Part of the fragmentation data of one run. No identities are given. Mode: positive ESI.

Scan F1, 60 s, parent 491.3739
m/z,Intensität
474.280,22
474.173,18
473.358,78
455.360,59
437.343,16
432.217,10
431.246,47
431.182,17
431.161,14
411.357,14
405.273,10
403.359,42
387.255,37
375.278,20
371.207,29
335.180,12
323.271,18
311.193,18
293.185,9
271.197,8
211.158,20
59.063,100

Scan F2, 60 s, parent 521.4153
m/z,Intensität
521.420,100
504.379,8
504.308,27
504.231,82
503.422,8
503.396,22
485.393,11
467.366,8
459.156,10
448.184,23
401.125,10
399.150,8
356.958,12
355.127,38
351.190,9
325.094,9
321.251,9
263.210,8
219.173,9
89.121,10
88.113,22
59.067,8

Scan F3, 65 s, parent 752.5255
m/z,Intensität
735.479,20
457.245,30
439.249,43
437.197,17
414.219,11
397.200,53
356.246,7
356.195,39
339.170,100
330.234,7
321.257,18
305.256,9
283.105,27
277.218,12
263.129,35
261.111,12
233.190,7
227.047,7
188.093,8
161.132,10
119.084,7
89.062,7

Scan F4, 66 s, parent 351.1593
m/z,Intensität
351.158,37
295.103,20
277.085,100
259.072,10
233.060,40
231.076,34
221.103,4
193.065,90
165.100,3
133.070,19
119.085,5

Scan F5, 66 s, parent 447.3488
m/z,Intensität
430.237,78
429.333,91
265.143,32
239.174,18
161.097,5
135.084,5
120.093,35
119.084,100
105.074,8

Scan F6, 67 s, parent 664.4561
m/z,Intensität
664.459,100
647.438,20
647.270,7
605.227,3
605.203,3
604.213,2
603.407,3
549.151,2
446.235,2
446.208,9
445.210,8
437.198,3
428.200,4
427.201,4
397.203,2
386.229,2
369.198,2
277.216,5
265.169,2
233.191,3
184.070,2
133.090,2

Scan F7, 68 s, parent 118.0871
m/z,Intensität
118.088,100
74.063,5
59.076,13
58.068,55

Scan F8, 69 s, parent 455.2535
m/z,Intensität
119.083,10
59.062,100

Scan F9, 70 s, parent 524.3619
m/z,Intensität
524.362,100
515.851,10
465.213,6
452.772,9
451.188,3
451.163,44
395.102,20
291.240,5
291.227,5
247.200,2
195.125,4
186.082,2
177.114,8
149.100,5
133.086,23
121.067,10
104.104,3
102.131,6
89.062,6
87.044,3
85.106,3
71.090,2

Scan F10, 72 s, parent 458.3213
m/z,Intensität
458.318,66
449.811,35
441.355,14
441.266,5
441.227,100
423.346,14
405.338,20
395.354,7
386.735,18
377.352,9
377.332,7
321.125,8
281.241,15
177.111,13
173.084,6
165.088,6
133.088,8
133.067,10
121.069,5
119.085,38
89.062,5
71.088,17

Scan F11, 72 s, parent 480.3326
m/z,Intensität
480.333,100
471.822,55
463.193,7
445.335,12
445.126,3
420.203,10
420.182,38
408.746,18
359.967,4
355.064,3
297.084,5
281.045,5
223.066,8
209.118,3
207.030,6
184.082,6
177.115,12
147.076,2
133.094,11
121.062,9
89.060,13
71.088,15

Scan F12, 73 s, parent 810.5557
m/z,Intensität
810.558,100
793.529,11
414.226,3
397.201,66
291.233,2
263.128,7

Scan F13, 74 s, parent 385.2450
m/z,Intensität
385.246,100
283.157,16
273.089,11
265.148,21
133.064,11
119.086,5
59.062,59

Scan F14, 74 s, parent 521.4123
m/z,Intensität
503.335,18
185.076,30
184.073,100
125.000,5
104.107,10
86.097,4

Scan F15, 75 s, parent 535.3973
m/z,Intensität
535.394,100
500.388,2
464.365,3
414.953,8
339.265,6
339.250,36
327.273,1
256.967,9
195.032,2
184.068,4
103.088,2

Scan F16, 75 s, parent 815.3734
m/z,Intensität
815.380,40
542.322,5
520.341,5
437.207,3
419.185,100
291.235,5
184.069,6

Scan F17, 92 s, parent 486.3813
m/z,Intensität
486.375,54
469.387,100
451.383,27
433.367,95
426.162,8
415.357,58
409.367,9
405.371,18
397.348,10
391.356,15
367.357,8
360.221,7
359.199,5
349.346,11
315.180,4
293.249,5
291.231,17
281.246,5
245.228,4
215.184,6
135.118,3
133.083,4

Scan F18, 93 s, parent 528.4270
m/z,Intensität
528.426,100
511.395,10
510.295,32
508.713,3
493.386,5
469.282,4
447.383,3
433.361,3
387.287,94
356.300,8
281.249,3
279.246,3
231.160,5
216.061,7
213.151,3
195.136,3
135.119,4
133.098,3
131.086,3
88.113,59

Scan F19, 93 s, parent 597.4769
m/z,Intensität
597.470,4
553.299,18
537.282,7
535.288,80
534.277,9
512.194,4
498.342,10
496.338,100
479.260,12
478.329,10
247.203,3
219.170,4
184.078,3
184.069,15
162.942,9
104.108,16
59.065,5

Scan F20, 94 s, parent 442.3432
m/z,Intensität
442.347,100
425.233,16
397.310,5
382.171,10
326.401,9
316.192,9
316.178,11
315.182,18
292.233,4
291.162,24
271.157,4
263.129,23
165.089,5
147.082,2
133.086,13
121.070,10
89.057,4

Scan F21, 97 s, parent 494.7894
m/z,Intensität
477.346,14
477.218,74
476.388,5
459.362,32
440.353,13
435.164,100
361.092,8
229.000,55
184.074,6
183.044,9
159.024,5
136.932,5

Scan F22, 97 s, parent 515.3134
m/z,Intensität
515.312,100
485.778,2
485.765,3
478.361,1
478.328,13
478.263,4
475.216,2
475.204,1
449.192,2
437.194,1
431.183,3
419.243,2
419.187,1
376.015,1
359.174,1
316.950,1
313.275,4
240.098,1
184.073,2
162.945,2
104.107,10
86.100,1

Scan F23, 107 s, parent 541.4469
m/z,Intensität
541.439,33
523.454,24
523.423,24
523.374,22
511.789,28
505.417,22
504.345,100
500.199,20
475.229,17
457.211,50
393.165,14
339.292,19
321.218,14
321.196,26
317.264,16
299.254,41
281.245,22
240.101,17
184.073,38
180.965,12
162.946,13
104.107,73

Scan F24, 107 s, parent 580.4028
m/z,Intensität
580.406,10
539.134,7
522.355,100
504.346,7
497.088,3
184.074,17

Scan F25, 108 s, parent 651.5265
m/z,Intensität
651.529,100
631.439,3
631.424,9
591.302,2
554.467,5
551.314,4
533.354,12
511.360,11
475.127,3
383.332,1
380.337,3
349.175,9
347.177,4
184.084,1
184.072,6
59.062,15

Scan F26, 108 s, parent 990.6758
m/z,Intensität
990.673,23
544.336,100
523.358,4
522.351,12
485.262,8

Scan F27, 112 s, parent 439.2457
m/z,Intensität
439.248,16
379.216,12
337.206,21
319.195,100

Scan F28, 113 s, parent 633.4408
m/z,Intensität
616.308,8
616.276,17
616.232,18
615.456,7
615.421,13
615.400,4
595.308,5
574.204,4
574.186,6
573.342,4
573.320,3
573.256,15
560.212,100
513.308,6
513.215,6
504.150,4
354.050,36
353.198,4
308.088,17
299.131,13
184.075,5
143.122,4

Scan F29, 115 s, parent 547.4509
m/z,Intensität
547.453,100
530.370,2
530.215,3
529.436,6
512.346,19
505.329,10
488.270,15
487.309,23
487.199,16
485.267,5
461.324,5
456.278,3
443.316,10
426.268,7
353.122,5
337.203,3
323.279,56
319.191,4
305.266,3
267.218,6
133.065,2
119.088,5

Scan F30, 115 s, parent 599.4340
m/z,Intensität
599.435,51
337.206,23
319.195,100

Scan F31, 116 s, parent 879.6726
m/z,Intensität
879.660,5
599.434,100
389.266,3
337.204,20
319.194,64

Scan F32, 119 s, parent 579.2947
m/z,Intensität
579.301,100
561.473,4
523.090,7
465.170,7
458.203,3
436.170,3
373.225,9
355.212,3
259.015,2
184.082,4
89.121,7
88.113,13
59.076,5
59.063,15

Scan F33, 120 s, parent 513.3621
m/z,Intensität
513.364,98
495.351,9
457.151,100
186.078,6
185.077,8
184.074,12
104.108,5

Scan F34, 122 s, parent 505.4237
m/z,Intensität
505.418,100
488.286,10
487.445,10
487.410,19
487.319,15
470.328,19
469.402,9
463.272,8
449.204,10
448.208,10
446.294,14
446.268,42
445.311,7
445.258,6
435.159,12
408.338,24
386.270,9
385.263,7
385.236,15
385.213,31
302.202,6
229.004,7

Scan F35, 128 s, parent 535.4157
m/z,Intensität
535.418,15
518.305,40
479.216,19
434.160,100
433.151,51
414.944,18
378.095,21
377.086,23
336.178,7
321.020,16
295.236,8
295.202,8
295.195,5
282.142,14
277.224,11
275.195,9
246.005,6
238.169,34
237.164,40
132.090,8
131.087,9
119.090,11

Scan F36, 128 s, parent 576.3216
m/z,Intensität
576.323,100
531.274,28
433.153,1
411.184,4
397.200,7
307.121,2
263.128,6
243.102,1
235.149,1
135.079,1
133.066,3
119.086,13
88.114,27

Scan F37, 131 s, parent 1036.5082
m/z,Intensität
1036.508,25
548.300,42
531.274,100
397.202,7
119.086,4

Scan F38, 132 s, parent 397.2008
m/z,Intensität
397.203,100
374.234,6
374.210,3
356.199,5
333.172,3
315.162,4
314.207,18
313.199,7
296.219,10
296.196,25
295.192,5
263.121,5
250.084,6
150.024,4
149.023,16
133.065,5
119.086,90
107.090,3
91.056,4

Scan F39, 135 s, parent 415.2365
m/z,Intensität
373.232,6
355.217,12
331.213,6
313.205,44
295.193,100

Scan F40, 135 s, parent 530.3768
m/z,Intensität
530.377,100
471.303,41
347.315,5
341.305,19
131.010,1
104.109,1

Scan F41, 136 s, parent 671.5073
m/z,Intensität
611.455,35
611.395,4
569.444,17
551.434,100
373.227,6
355.216,15
331.216,5
313.204,53
295.194,93

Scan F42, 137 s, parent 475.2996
m/z,Intensität
415.242,5
373.225,10
355.216,35
331.216,4
313.205,53
295.194,100

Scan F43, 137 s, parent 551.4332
m/z,Intensität
551.435,55
534.289,100
533.300,5
491.203,5
431.155,5
414.196,12
400.214,7
331.212,7
313.204,50
310.136,6
309.133,11
298.139,9
297.137,8
295.195,100
279.127,7
238.166,24
237.167,17
184.074,5
135.084,3
133.065,14
120.089,15
119.087,25

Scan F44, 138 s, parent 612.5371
m/z,Intensität
595.493,56
577.482,100
559.471,68
552.438,7
541.461,6
523.448,3
435.346,22
421.364,4
405.373,14
403.359,3
391.357,17
375.362,6
315.253,4
297.242,4
296.197,4
295.195,5
279.233,18
185.116,4

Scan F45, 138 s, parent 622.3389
m/z,Intensität
622.341,100
562.316,11
503.267,11
459.211,10
305.996,4
236.981,1
184.083,3
184.072,5
104.110,6
59.060,2

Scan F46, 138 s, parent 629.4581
m/z,Intensität
629.455,55
594.355,9
576.476,8
569.291,8
566.369,14
556.304,8
552.326,8
509.299,22
483.257,7
469.214,7
413.159,32
402.192,7
372.112,13
360.188,13
320.118,17
295.225,12
251.157,7
219.175,100
217.170,10
217.163,12
203.144,8
179.104,7

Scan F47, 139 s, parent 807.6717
m/z,Intensität
789.556,5
747.462,4
747.437,7
747.379,10
687.410,6
650.412,5
649.414,10
569.456,8
569.432,6
551.432,100
551.314,5
524.364,11
513.264,4
431.129,4
431.110,5
313.204,28
295.194,54
184.075,12

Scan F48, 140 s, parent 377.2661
m/z,Intensität
377.265,100
316.986,2
295.200,4
292.986,4
274.974,12
256.964,37
196.914,1
98.978,2

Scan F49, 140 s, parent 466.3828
m/z,Intensität
449.357,63
431.352,100
431.070,18
415.019,25
413.354,14
413.346,4
413.336,25
403.361,25
395.329,14
346.217,16
332.151,13
331.139,10
236.154,24
235.147,8
221.128,8
220.124,10
95.086,3
88.118,3

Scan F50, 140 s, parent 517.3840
m/z,Intensität
517.387,100
461.184,74
405.182,6
405.118,10
303.227,3
283.100,14
256.116,12
241.100,9
239.166,15
237.156,40
222.137,4
215.141,6
205.038,3
159.080,5

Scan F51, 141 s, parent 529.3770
m/z,Intensität
529.373,100
470.317,24
470.298,69
160.017,5
113.097,9
104.108,9

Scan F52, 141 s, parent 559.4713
m/z,Intensität
559.469,100
542.465,3
541.445,6
524.433,6
523.467,6
506.430,3
506.412,2
505.441,3
488.417,8
477.386,2
455.207,2
231.210,3
95.087,1

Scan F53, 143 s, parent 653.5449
m/z,Intensität
653.544,100
651.460,1
636.391,2
636.293,12
633.468,3
633.436,1
633.415,1
611.303,1
580.234,9
563.314,5
546.346,1
543.354,1
512.249,1
506.355,2
186.077,3
185.074,2
184.072,6
123.086,1
59.088,2
59.062,19

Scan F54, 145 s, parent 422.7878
m/z,Intensität
422.789,24
405.316,14
399.244,4
387.311,51
381.265,4
381.235,20
379.250,4
362.229,5
341.234,6
339.216,39
323.222,19
321.211,100
313.264,10
296.051,6
286.966,4
240.095,6
201.155,4
184.074,13
180.953,6
159.125,3
104.104,3
86.102,5

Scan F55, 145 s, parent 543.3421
m/z,Intensität
543.346,100
513.807,7
506.359,17
506.305,2
506.273,1
503.250,3
483.203,1
477.230,2
459.219,5
447.280,1
447.218,3
403.197,1
341.305,5
341.285,1
321.223,1
316.952,1
260.929,1
240.099,2
236.988,1
184.074,3
162.946,2
104.107,9

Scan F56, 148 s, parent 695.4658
m/z,Intensität
695.463,42
664.246,4
653.460,4
637.481,6
635.442,100
635.326,6
635.265,8
634.448,13
633.438,4
617.412,5
605.185,12
583.217,5
580.530,13
562.308,8
554.334,95
548.207,3
524.783,5
502.769,4
384.185,4
262.077,7
203.005,5
104.106,9

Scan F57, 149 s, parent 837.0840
m/z,Intensität
837.082,12
805.526,5
695.958,33
695.457,24
554.830,86
554.328,100
546.349,5
525.367,4
525.287,4
524.791,9
524.370,9
503.283,9
502.777,13
104.110,3

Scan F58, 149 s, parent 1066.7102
m/z,Intensität
1066.708,100
1048.695,4
1045.666,2
1043.638,4
1006.710,2
1006.669,3
1006.630,2
1006.567,3
805.533,4
805.028,4
784.516,4
784.453,3
784.427,3
784.319,3
784.289,3
783.985,6
783.957,2
546.350,17
525.375,3
524.370,11
506.344,3
104.108,3

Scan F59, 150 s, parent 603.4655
m/z,Intensität
603.465,73
339.222,33
321.211,100

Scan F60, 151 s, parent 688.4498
m/z,Intensität
688.450,100
671.477,7
653.460,27
653.428,1
650.447,2
629.335,8
628.455,3
628.383,8
628.346,6
627.461,1
524.365,4
484.249,2
483.368,18
428.189,3
427.171,5
415.225,12
397.227,18
227.135,5
219.174,4
184.074,11
171.103,6
164.116,2

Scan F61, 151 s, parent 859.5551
m/z,Intensität
859.544,100
841.527,5
829.485,1
799.497,3
799.463,2
799.439,4
799.390,10
799.363,1
739.401,8
739.365,13
701.432,8
577.388,5
577.300,4
521.269,2
517.278,6
506.366,2
506.350,3
321.216,3
184.072,2

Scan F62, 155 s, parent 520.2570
m/z,Intensität
520.252,7
503.236,95
433.155,33
377.089,100
321.032,63
244.998,6
241.062,6
239.163,5
177.107,4
165.032,4
147.020,15

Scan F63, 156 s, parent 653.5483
m/z,Intensität
653.542,76
637.308,100
636.311,7
617.464,4
593.465,3
593.279,5
581.241,28
525.201,5
525.175,9
393.080,6
371.229,9
184.076,5
59.062,9

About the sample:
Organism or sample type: Homo sapiens
Clinical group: metabolic syndrome
Time: visit 1
Material: plasma
Title: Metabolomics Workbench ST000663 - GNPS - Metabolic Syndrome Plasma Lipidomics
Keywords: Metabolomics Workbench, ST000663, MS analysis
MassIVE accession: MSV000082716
